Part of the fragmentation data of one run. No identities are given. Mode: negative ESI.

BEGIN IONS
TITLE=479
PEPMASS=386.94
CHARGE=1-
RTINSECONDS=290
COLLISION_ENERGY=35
272.91 100
273.90 26
END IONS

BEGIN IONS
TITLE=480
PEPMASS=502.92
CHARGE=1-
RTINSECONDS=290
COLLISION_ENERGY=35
386.76 100
387.81 48
272.84 44
388.80 43
274.96 14
273.86 13
389.80 12
158.91 3
275.92 1
END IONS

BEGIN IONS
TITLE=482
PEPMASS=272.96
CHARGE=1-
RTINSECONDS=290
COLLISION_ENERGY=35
158.86 100
228.84 23
159.91 14
229.86 6
114.90 5
198.89 2
216.94 1
END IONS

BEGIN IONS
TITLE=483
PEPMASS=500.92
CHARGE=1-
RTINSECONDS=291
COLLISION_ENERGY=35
386.78 100
272.95 45
387.80 39
274.00 9
384.97 3
158.87 3
END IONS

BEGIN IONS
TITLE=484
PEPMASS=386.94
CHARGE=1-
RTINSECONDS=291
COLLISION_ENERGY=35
272.85 100
273.95 28
END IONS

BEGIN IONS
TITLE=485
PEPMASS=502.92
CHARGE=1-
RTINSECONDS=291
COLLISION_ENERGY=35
386.77 100
272.89 52
387.77 49
388.74 48
273.92 15
389.77 13
274.91 13
158.98 3
275.92 2
228.99 1
END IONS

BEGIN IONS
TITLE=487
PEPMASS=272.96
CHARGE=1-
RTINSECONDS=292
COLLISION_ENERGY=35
158.88 100
228.85 23
159.88 13
229.98 7
114.99 4
198.90 2
216.96 1
END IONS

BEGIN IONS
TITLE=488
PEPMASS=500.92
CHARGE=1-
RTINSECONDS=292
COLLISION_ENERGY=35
386.78 100
272.86 41
387.76 39
273.93 10
386.13 6
384.95 3
158.91 2
END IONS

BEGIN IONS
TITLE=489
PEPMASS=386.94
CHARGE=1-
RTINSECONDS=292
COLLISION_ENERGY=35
272.91 100
274.00 27
271.03 1
END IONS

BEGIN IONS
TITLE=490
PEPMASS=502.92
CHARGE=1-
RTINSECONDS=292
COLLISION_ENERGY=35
386.77 100
272.86 50
388.76 48
387.79 45
273.85 17
389.75 15
274.84 12
275.85 2
158.91 2
228.88 1
END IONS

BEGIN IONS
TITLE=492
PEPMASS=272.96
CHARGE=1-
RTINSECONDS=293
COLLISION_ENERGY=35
158.89 100
228.90 23
159.90 14
229.91 7
115.01 4
216.91 2
199.03 1
228.22 1
END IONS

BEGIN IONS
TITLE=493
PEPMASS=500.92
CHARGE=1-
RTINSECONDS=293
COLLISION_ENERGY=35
386.75 100
272.85 39
387.85 38
273.95 10
385.02 6
159.02 3
END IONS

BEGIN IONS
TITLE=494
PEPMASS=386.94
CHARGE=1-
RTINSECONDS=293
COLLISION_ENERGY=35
272.82 100
273.87 24
270.98 2
END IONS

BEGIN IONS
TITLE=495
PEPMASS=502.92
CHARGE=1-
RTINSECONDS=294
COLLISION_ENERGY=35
386.80 100
272.88 51
388.79 44
387.79 43
273.93 15
274.93 12
389.81 11
158.96 4
275.94 2
458.86 1
END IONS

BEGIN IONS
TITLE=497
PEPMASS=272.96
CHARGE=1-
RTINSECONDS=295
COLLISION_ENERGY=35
158.86 100
228.75 24
159.99 14
229.82 7
114.92 5
198.91 2
END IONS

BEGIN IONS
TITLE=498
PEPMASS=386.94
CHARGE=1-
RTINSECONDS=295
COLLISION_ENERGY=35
272.84 100
273.86 28
271.03 4
END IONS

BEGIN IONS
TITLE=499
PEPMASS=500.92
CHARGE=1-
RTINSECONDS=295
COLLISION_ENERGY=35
386.79 100
272.85 42
387.78 37
386.02 11
273.85 9
384.86 9
158.94 3
455.07 1
480.88 1
454.10 1
END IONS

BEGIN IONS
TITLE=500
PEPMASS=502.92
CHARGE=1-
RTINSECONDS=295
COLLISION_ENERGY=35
386.76 100
272.87 47
388.80 43
387.77 42
273.88 15
389.89 14
274.95 12
158.94 2
456.56 2
275.98 2
END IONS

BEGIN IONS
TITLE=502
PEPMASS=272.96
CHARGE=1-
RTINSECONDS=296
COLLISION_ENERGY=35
158.91 100
228.80 24
160.01 15
229.80 7
114.99 6
217.00 2
199.01 1
END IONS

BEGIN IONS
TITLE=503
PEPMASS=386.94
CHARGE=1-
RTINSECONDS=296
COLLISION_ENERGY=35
272.87 100
273.84 29
270.92 4
340.78 1
END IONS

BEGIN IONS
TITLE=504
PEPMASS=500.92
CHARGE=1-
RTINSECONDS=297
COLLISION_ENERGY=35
386.85 100
272.84 46
387.86 42
385.02 19
386.12 13
273.88 10
454.79 5
453.03 4
481.74 4
453.97 3
END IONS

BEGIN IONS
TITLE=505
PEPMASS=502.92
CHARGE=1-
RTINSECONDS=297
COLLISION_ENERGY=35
386.76 100
387.82 50
388.85 45
272.91 44
389.90 17
274.93 13
273.95 12
456.83 5
458.82 4
454.78 3
END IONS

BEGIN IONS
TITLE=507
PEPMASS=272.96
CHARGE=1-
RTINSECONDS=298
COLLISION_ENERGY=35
158.92 100
228.85 24
160.01 13
229.89 6
228.07 5
114.99 4
198.90 2
217.01 1
END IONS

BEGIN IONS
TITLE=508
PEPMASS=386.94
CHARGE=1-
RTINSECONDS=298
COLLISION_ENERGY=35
272.83 100
273.86 27
271.01 7
340.90 3
340.02 2
341.96 2
339.15 1
368.92 1
343.79 1
END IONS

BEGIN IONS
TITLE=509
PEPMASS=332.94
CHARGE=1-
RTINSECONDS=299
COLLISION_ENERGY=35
274.91 100
275.97 19
288.87 4
286.94 3
218.95 3
142.95 2
264.84 2
304.81 2
263.85 2
288.01 1
END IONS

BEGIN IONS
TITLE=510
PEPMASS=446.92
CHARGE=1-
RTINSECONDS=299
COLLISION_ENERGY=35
332.83 100
333.87 20
334.94 19
388.77 15
401.86 7
400.86 7
376.76 5
389.82 4
378.79 4
274.89 3
END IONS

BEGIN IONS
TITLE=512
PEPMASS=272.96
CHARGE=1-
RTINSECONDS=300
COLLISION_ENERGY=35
158.90 100
228.85 25
159.93 13
229.94 8
227.98 4
114.96 4
199.04 1
245.12 1
226.97 1
END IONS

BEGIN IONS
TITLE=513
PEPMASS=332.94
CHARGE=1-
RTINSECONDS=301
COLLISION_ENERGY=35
274.85 100
275.90 24
218.93 4
286.67 4
288.81 4
264.97 3
142.92 3
304.75 2
287.85 1
263.88 1
END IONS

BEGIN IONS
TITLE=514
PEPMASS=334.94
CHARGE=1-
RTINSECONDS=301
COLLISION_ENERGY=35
276.82 100
275.87 26
277.87 19
290.87 5
274.88 3
221.00 3
289.87 3
306.90 2
142.99 2
288.99 2
END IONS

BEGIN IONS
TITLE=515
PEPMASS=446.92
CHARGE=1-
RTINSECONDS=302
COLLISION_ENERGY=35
332.89 100
402.00 22
333.93 21
376.78 15
334.97 15
388.86 13
400.81 12
378.86 12
377.76 6
415.92 6
END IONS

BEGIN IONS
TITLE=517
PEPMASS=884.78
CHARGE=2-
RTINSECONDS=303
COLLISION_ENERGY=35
810.80 100
837.64 76
836.82 71
788.03 67
861.22 64
838.62 64
860.14 60
814.75 34
736.83 22
738.77 17
END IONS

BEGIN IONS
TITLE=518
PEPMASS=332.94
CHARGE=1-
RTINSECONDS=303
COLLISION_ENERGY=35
274.82 100
275.91 22
287.99 5
264.89 4
286.98 4
218.79 4
286.10 3
288.91 3
142.99 3
304.80 2
END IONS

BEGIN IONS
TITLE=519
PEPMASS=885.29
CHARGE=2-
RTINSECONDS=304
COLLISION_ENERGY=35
810.80 100
861.27 80
788.07 69
838.46 62
811.54 22
837.43 14
738.95 10
1552.60 9
816.77 8
815.86 8
END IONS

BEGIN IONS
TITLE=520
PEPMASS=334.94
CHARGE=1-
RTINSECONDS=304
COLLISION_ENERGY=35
276.90 100
275.97 32
277.88 17
288.01 9
288.96 5
289.81 5
290.91 4
220.91 3
274.91 3
142.93 2
END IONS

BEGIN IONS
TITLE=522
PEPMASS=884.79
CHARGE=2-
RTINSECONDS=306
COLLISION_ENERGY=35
810.95 100
788.01 62
838.00 54
861.26 43
860.31 40
859.58 38
837.01 37
838.97 15
809.50 15
736.75 14
END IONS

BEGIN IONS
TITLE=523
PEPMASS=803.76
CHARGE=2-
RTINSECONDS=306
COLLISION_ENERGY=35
755.87 100
758.03 79
730.04 56
656.31 55
757.03 45
736.05 35
780.51 33
778.89 32
737.00 27
658.07 25
END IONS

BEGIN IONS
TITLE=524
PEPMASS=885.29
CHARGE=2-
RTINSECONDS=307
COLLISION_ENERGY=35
810.80 100
861.36 67
788.21 61
860.51 37
838.13 34
838.94 26
811.56 11
739.07 11
836.83 10
737.80 9
END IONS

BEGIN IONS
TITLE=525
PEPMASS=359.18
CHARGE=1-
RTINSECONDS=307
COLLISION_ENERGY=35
313.15 100
330.95 45
290.84 41
314.15 38
145.03 19
332.09 13
296.20 11
289.83 11
311.89 10
239.94 5
END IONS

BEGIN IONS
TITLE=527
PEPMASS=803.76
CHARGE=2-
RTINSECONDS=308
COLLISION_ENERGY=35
756.98 100
780.26 66
757.93 37
729.77 37
755.84 36
728.61 34
656.92 26
779.25 26
655.85 23
707.08 18
END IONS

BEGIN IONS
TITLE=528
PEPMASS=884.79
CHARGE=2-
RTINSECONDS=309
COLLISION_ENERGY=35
837.66 100
859.44 81
860.74 80
809.33 67
838.41 48
836.91 45
810.41 44
737.98 41
839.31 40
736.82 32
END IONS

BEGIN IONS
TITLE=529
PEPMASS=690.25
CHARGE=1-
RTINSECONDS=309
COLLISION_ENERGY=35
644.08 100
516.12 14
642.83 13
644.86 6
542.96 5
622.96 4
619.92 3
525.62 3
502.61 3
543.98 3
END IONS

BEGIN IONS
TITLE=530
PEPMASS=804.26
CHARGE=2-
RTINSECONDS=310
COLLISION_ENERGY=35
757.05 100
758.00 71
780.48 70
707.05 59
729.90 58
657.85 38
656.90 27
779.39 23
756.10 22
658.88 18
END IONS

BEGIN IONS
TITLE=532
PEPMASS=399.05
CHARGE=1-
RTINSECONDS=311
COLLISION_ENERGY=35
170.93 100
244.98 40
339.91 24
352.98 18
306.97 16
153.94 14
330.99 11
352.03 9
227.03 9
152.85 6
END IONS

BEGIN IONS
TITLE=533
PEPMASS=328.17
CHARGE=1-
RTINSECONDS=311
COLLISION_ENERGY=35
153.96 100
259.02 6
172.95 4
281.06 3
282.01 2
282.96 2
155.10 1
259.93 1
END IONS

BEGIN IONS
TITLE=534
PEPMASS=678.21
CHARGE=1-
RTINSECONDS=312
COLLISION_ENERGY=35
337.03 100
630.61 39
521.95 32
631.76 26
521.01 21
420.93 18
501.95 17
502.94 13
338.19 13
499.12 10
END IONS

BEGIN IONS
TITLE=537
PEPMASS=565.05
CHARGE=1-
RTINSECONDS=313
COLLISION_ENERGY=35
322.98 100
324.03 9
517.67 2
211.02 2
402.88 2
384.97 1
END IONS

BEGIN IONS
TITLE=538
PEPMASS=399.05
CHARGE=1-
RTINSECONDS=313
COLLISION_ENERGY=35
170.92 100
244.99 33
339.94 24
352.95 19
154.10 17
307.04 15
331.04 11
301.03 9
227.04 7
152.98 7
END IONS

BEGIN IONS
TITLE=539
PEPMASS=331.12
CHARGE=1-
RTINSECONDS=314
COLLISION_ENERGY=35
153.98 100
154.96 10
136.97 3
272.98 2
285.01 2
247.03 2
176.18 2
284.06 2
136.04 1
313.00 1
END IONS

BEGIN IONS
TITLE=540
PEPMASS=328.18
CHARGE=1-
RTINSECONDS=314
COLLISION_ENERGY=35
153.99 100
243.98 59
242.82 41
241.12 12
258.98 11
260.00 9
173.13 8
281.05 7
260.91 7
244.93 5
END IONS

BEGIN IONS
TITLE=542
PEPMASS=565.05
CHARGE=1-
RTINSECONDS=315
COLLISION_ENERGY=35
322.94 100
324.07 10
210.88 2
402.97 2
241.02 2
384.97 1
END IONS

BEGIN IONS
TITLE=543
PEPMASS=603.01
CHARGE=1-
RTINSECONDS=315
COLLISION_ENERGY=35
323.03 100
559.92 54
440.86 34
482.91 28
584.82 23
324.12 12
518.53 10
560.95 10
469.86 10
555.65 6
END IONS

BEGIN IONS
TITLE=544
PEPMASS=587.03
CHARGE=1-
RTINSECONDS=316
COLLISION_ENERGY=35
323.02 100
424.92 57
466.87 35
568.86 25
543.87 18
342.95 11
324.05 10
502.52 8
241.03 7
500.43 7
END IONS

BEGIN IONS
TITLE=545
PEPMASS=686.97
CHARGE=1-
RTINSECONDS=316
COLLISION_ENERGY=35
640.80 100
600.44 5
602.62 4
601.45 2
639.70 2
516.44 2
642.02 1
518.51 1
END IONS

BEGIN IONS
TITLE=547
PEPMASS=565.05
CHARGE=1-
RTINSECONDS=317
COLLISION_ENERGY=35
322.95 100
323.90 11
403.03 3
211.00 2
384.97 2
END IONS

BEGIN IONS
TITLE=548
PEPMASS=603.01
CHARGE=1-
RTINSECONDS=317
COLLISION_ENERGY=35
322.94 100
559.88 50
440.89 32
482.86 31
584.87 22
518.52 13
560.96 9
323.97 8
469.98 7
516.44 5
END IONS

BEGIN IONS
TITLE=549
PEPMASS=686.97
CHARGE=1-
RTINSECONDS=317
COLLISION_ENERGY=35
640.87 100
600.38 10
602.49 5
516.43 5
601.50 3
639.88 3
518.47 3
532.47 2
638.71 1
END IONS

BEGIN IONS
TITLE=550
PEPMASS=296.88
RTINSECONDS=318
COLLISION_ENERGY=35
128.83 100
212.72 42
129.90 1
197.09 1
END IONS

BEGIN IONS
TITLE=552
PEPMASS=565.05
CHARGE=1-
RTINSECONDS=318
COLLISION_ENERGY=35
322.98 100
324.04 10
402.87 3
211.03 3
517.55 2
385.07 1
241.03 1
END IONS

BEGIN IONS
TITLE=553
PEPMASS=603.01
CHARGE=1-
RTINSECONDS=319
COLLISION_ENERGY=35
322.96 100
559.94 49
482.87 29
440.84 27
584.85 26
518.44 12
517.48 10
469.94 9
324.06 7
561.00 7
END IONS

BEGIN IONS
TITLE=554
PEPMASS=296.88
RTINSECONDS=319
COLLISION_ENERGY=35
128.82 100
212.71 39
129.89 2
END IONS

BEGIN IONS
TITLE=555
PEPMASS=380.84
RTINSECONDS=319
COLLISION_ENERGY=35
296.68 100
212.87 4
128.96 2
302.06 1
269.01 1
END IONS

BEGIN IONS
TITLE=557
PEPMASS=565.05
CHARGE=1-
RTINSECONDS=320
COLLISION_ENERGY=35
322.95 100
323.99 8
517.54 5
480.62 3
402.97 2
211.00 2
241.00 1
479.89 1
END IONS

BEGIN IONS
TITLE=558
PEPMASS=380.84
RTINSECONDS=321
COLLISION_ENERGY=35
296.62 100
212.72 4
128.87 2
297.56 2
END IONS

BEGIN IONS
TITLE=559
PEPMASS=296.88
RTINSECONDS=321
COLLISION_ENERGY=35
128.86 100
212.66 39
END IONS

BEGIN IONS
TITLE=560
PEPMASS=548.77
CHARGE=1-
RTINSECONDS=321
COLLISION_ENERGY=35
464.38 100
380.60 47
296.59 5
379.97 4
322.96 4
462.87 3
462.12 2
END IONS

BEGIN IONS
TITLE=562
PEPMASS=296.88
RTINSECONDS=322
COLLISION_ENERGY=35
128.87 100
212.64 40
END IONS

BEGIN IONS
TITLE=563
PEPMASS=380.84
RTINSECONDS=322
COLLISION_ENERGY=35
296.63 100
212.78 3
128.95 2
297.57 1
END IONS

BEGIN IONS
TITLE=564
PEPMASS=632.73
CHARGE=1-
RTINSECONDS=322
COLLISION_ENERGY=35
548.25 100
464.33 33
380.41 7
546.66 4
549.25 2
545.87 2
296.77 1
END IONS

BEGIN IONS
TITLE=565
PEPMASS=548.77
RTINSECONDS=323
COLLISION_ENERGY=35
464.33 100
380.50 46
296.69 5
462.94 4
461.91 2
END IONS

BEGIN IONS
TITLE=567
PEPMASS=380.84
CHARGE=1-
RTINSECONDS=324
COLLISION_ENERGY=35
296.59 100
212.75 4
297.70 2
128.96 2
END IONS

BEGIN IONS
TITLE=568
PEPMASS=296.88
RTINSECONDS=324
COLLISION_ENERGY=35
128.87 100
212.74 39
213.83 1
129.95 1
END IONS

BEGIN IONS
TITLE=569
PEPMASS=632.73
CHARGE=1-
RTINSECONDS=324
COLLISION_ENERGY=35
548.33 100
464.35 31
380.49 7
549.46 3
572.58 2
296.70 2
546.75 1
526.31 1
470.55 1
END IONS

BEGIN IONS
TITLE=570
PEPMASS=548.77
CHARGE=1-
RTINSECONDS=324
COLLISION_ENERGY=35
464.36 100
380.48 50
465.37 4
296.61 4
463.11 3
488.52 1
END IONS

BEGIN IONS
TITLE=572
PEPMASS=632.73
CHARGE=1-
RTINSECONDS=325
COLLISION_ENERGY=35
548.31 100
464.38 28
380.45 8
572.62 3
549.35 3
470.54 2
526.38 2
296.68 1
546.66 1
586.47 1
END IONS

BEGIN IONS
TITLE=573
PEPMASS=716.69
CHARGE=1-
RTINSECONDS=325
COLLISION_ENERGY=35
632.27 100
548.38 55
464.40 12
380.57 6
550.66 6
630.74 3
580.34 3
670.28 3
610.34 3
550.01 2
END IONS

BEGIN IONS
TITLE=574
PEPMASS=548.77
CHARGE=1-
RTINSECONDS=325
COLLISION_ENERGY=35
464.41 100
380.53 45
296.68 5
488.57 2
463.14 2
465.50 2
386.75 1
428.50 1
END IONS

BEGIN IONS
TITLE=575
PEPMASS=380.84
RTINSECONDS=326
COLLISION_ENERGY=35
296.62 100
212.86 3
297.67 2
128.84 2
END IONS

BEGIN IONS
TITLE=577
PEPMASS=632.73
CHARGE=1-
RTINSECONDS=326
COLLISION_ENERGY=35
548.34 100
464.34 29
380.50 7
549.42 3
526.28 3
572.52 2
470.51 2
586.55 2
296.76 1
465.32 1
END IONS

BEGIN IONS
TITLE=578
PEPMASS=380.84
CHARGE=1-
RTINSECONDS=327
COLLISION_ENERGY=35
296.58 100
212.77 3
297.59 3
128.85 2
END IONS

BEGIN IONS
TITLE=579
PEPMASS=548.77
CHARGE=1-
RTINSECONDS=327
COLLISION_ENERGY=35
464.35 100
380.44 45
296.63 5
465.42 3
488.56 2
386.80 2
462.88 1
END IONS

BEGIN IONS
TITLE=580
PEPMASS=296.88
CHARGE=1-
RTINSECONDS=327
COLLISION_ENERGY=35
128.88 100
212.71 40
213.81 1
129.95 1
END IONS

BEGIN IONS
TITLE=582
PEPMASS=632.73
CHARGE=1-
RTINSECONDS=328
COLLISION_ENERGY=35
548.36 100
464.44 30
380.61 8
549.31 2
526.42 2
572.52 2
296.66 2
546.92 1
470.54 1
586.63 1
END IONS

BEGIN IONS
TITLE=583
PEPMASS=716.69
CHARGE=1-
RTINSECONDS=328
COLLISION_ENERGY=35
632.35 100
548.32 68
631.74 20
464.52 14
380.59 8
550.53 7
670.19 5
610.34 3
580.37 2
630.66 2
END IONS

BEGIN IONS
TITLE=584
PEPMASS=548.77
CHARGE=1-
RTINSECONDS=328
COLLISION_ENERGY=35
464.43 100
380.55 55
463.82 12
296.74 5
465.29 3
488.57 1
END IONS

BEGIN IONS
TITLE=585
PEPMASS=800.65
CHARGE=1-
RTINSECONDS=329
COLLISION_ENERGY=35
716.30 100
632.20 59
548.33 29
715.66 24
634.37 9
464.53 6
754.42 6
380.49 4
664.31 4
694.11 3
END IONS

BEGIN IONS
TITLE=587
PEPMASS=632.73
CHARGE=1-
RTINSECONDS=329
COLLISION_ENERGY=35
548.37 100
464.44 35
547.77 9
380.55 9
549.27 2
526.23 1
585.95 1
296.76 1
END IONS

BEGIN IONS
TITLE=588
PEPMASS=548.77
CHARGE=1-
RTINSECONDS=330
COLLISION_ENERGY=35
464.30 100
380.45 50
296.78 6
END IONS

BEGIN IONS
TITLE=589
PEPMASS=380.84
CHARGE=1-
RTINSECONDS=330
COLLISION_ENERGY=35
296.55 100
212.83 4
128.90 2
297.57 2
END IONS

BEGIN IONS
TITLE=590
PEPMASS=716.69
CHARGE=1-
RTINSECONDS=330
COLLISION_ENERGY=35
632.18 100
548.29 62
464.34 14
380.67 8
630.50 2
670.65 2
550.46 2
633.32 1
549.22 1
296.71 1
END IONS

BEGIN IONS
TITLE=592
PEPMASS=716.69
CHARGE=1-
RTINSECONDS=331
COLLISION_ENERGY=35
632.30 100
548.27 70
630.39 18
631.62 18
464.28 12
380.56 7
668.38 6
692.35 3
670.55 3
669.58 3
END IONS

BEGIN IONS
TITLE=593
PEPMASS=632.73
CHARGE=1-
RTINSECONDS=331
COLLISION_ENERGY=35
548.36 100
464.38 33
547.76 11
380.54 10
296.67 1
549.41 1
546.51 1
END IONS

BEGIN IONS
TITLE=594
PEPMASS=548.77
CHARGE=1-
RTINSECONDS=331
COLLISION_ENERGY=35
464.37 100
380.50 49
296.65 5
465.26 2
END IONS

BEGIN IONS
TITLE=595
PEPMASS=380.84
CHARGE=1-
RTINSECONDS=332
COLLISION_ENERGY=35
296.59 100
212.77 4
128.95 2
297.69 2
END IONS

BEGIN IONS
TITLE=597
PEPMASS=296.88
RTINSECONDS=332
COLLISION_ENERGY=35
128.81 100
212.71 44
129.94 2
END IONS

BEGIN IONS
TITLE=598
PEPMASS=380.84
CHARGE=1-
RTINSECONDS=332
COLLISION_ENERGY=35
296.55 100
297.61 2
128.95 2
212.87 2
END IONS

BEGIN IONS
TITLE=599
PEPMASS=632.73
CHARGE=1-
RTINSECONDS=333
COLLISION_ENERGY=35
548.32 100
464.38 29
380.48 8
549.30 2
296.68 2
546.62 1
586.86 1
END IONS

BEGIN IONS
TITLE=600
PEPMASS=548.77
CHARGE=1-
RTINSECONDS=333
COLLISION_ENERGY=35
464.36 100
380.47 46
296.60 5
502.87 1
END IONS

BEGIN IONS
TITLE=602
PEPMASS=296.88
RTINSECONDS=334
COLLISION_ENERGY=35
128.88 100
212.63 43
213.85 2
129.94 1
END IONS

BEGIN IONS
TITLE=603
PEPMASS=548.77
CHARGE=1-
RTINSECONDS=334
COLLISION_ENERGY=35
464.35 100
380.43 49
296.67 6
503.05 2
462.79 2
465.59 1
END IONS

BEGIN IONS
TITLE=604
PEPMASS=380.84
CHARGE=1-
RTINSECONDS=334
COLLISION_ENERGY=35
296.58 100
212.83 4
297.62 4
128.95 2
END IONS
